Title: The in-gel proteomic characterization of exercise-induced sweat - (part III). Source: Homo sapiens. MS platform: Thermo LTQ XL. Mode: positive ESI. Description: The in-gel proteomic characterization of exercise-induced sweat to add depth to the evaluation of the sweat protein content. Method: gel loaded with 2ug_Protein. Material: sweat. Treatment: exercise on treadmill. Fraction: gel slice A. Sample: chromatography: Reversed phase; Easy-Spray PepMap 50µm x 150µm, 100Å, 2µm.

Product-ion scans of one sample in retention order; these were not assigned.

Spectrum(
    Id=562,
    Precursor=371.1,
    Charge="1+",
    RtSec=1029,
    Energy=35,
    peaks=[
    (355.2, 1.00),
    (354.6, 0.18),
    (353.2, 0.12)
]
)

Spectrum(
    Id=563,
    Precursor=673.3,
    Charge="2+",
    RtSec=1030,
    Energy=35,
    peaks=[
    (559.3, 1.00),
    (663.3, 0.45),
    (664.0, 0.36),
    (654.5, 0.30),
    (655.4, 0.29),
    (661.2, 0.19),
    (681.3, 0.14),
    (656.6, 0.12),
    (613.3, 0.12),
    (653.3, 0.09),
    (627.2, 0.07),
    (615.3, 0.07),
    (659.9, 0.07),
    (618.1, 0.06),
    (607.4, 0.06),
    (637.3, 0.06),
    (458.9, 0.06),
    (659.2, 0.05),
    (627.8, 0.05),
    (629.2, 0.04),
    (571.1, 0.04),
    (633.2, 0.04)
]
)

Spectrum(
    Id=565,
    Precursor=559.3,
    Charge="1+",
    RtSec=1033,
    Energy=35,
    peaks=[
    (499.3, 1.00),
    (541.1, 0.13),
    (440.3, 0.12),
    (517.4, 0.10),
    (479.3, 0.07),
    (542.2, 0.07),
    (549.7, 0.05),
    (524.4, 0.04)
]
)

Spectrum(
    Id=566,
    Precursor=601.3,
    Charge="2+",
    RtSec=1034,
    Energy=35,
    peaks=[
    (583.6, 1.00),
    (927.6, 1.00),
    (592.7, 0.84),
    (537.7, 0.62),
    (714.5, 0.59),
    (1055.9, 0.54),
    (828.6, 0.36),
    (582.7, 0.29),
    (591.9, 0.27),
    (928.8, 0.27),
    (488.4, 0.26),
    (486.4, 0.25),
    (487.2, 0.24),
    (899.6, 0.24),
    (1056.8, 0.21),
    (584.5, 0.20),
    (431.3, 0.17),
    (715.5, 0.15),
    (586.1, 0.13),
    (541.5, 0.13),
    (900.6, 0.12),
    (427.1, 0.11)
]
)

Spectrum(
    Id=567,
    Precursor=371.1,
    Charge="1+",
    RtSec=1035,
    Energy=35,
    peaks=[
    (355.0, 1.00),
    (353.1, 0.13)
]
)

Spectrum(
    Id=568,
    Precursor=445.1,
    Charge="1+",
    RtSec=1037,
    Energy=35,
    peaks=[
    (429.1, 1.00),
    (436.0, 0.34),
    (428.4, 0.30),
    (426.4, 0.27),
    (435.1, 0.25),
    (427.2, 0.23),
    (341.1, 0.22),
    (414.8, 0.09),
    (433.4, 0.08),
    (331.1, 0.07),
    (417.2, 0.07),
    (351.1, 0.06),
    (403.2, 0.06),
    (436.9, 0.05),
    (398.5, 0.05),
    (423.5, 0.05),
    (402.0, 0.04),
    (385.4, 0.04)
]
)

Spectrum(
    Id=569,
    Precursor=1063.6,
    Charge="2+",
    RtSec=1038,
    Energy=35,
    peaks=[
    (1044.5, 1.00),
    (1045.4, 0.42),
    (1038.9, 0.24),
    (1018.3, 0.23),
    (966.3, 0.22),
    (1048.5, 0.19),
    (1022.9, 0.19),
    (1028.0, 0.16),
    (995.4, 0.15),
    (948.9, 0.13),
    (1006.5, 0.10),
    (1020.4, 0.10),
    (1028.7, 0.10),
    (1043.2, 0.09),
    (1024.2, 0.09),
    (1033.9, 0.09),
    (1035.6, 0.09),
    (916.7, 0.09),
    (1040.1, 0.09),
    (915.6, 0.09),
    (1021.2, 0.08),
    (1112.7, 0.08)
]
)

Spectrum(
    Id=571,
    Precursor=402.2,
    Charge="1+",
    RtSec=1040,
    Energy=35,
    peaks=[
    (384.2, 1.00),
    (385.2, 0.32),
    (175.0, 0.22),
    (367.3, 0.20),
    (387.0, 0.07),
    (366.4, 0.06),
    (386.1, 0.06),
    (392.7, 0.06),
    (368.2, 0.05)
]
)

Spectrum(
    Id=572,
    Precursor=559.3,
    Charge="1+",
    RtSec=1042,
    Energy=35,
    peaks=[
    (499.3, 1.00),
    (440.3, 0.12),
    (541.2, 0.10),
    (517.3, 0.08),
    (550.2, 0.07),
    (542.2, 0.06),
    (479.4, 0.05)
]
)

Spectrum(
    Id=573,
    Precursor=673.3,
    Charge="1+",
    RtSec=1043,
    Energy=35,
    peaks=[
    (559.5, 1.00),
    (664.1, 0.40),
    (655.4, 0.32),
    (654.6, 0.30),
    (663.1, 0.26),
    (613.3, 0.22),
    (558.8, 0.19),
    (656.3, 0.15),
    (459.3, 0.13),
    (653.6, 0.07),
    (617.8, 0.06),
    (645.6, 0.06),
    (608.7, 0.05),
    (544.3, 0.04),
    (545.5, 0.04)
]
)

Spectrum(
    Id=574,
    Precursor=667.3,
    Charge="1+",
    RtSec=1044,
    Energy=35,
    peaks=[
    (553.4, 1.00),
    (649.4, 0.07),
    (658.6, 0.05)
]
)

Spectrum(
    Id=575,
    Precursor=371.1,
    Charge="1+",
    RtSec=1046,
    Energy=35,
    peaks=[
    (355.1, 1.00),
    (352.6, 0.06),
    (353.3, 0.06)
]
)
